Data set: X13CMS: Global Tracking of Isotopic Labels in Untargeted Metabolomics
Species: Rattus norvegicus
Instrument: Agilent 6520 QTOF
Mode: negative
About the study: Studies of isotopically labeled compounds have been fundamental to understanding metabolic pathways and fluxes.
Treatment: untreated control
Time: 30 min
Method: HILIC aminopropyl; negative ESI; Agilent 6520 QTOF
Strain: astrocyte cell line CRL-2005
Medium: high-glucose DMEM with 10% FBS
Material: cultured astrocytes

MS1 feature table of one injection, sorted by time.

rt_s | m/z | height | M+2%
2406 | 363.007 | 7.9e3 | -
2406 | 570.059 | 2.9e3 | -
2409 | 642.992 | 3.4e3 | -
2411 | 669.029 | 2.5e3 | -
2413 | 621.009 | 3.8e3 | -
2415 | 178.962 | 6.1e3 | -
2415 | 232.884 | 5.5e3 | -
2416 | 97.960 | 6.4e3 | -
2416 | 218.905 | 4.4e3 | -
2417 | 336.856 | 6.5e3 | -
2417 | 316.871 | 2.4e3 | -
2419 | 195.926 | 5.9e3 | -
2419 | 420.009 | 3.2e3 | -
2421 | 238.890 | 3.5e3 | -
2422 | 322.042 | 6.6e3 | -
2422 | 285.031 | 2.4e3 | -
2425 | 138.983 | 4.0e3 | -
2425 | 259.837 | 2.7e3 | -
2426 | 447.066 | 2.8e3 | -
2428 | 214.931 | 2.4e3 | -
2429 | 252.913 | 1.1e4 | -
2429 | 176.932 | 3.5e3 | -
2430 | 270.924 | 4.3e3 | -
2430 | 274.893 | 2.9e3 | -
2431 | 230.994 | 2.8e3 | -
2432 | 60.994 | 5.8e3 | -
2432 | 275.086 | 3.2e3 | -
2432 | 190.017 | 3.2e3 | -
2432 | 626.189 | 2.8e3 | -
2433 | 166.013 | 1.1e4 | -
2433 | 417.069 | 4.9e3 | -
2433 | 146.020 | 2.9e3 | -
2433 | 122.024 | 2.6e3 | -
2434 | 147.023 | 3.8e3 | -
2435 | 232.923 | 5.8e3 | -
2436 | 232.975 | 2.7e3 | -
2437 | 173.956 | 3.8e3 | -
2438 | 56.996 | 7.5e3 | -
2438 | 154.946 | 5.1e3 | -
2439 | 61.989 | 6.9e3 | -
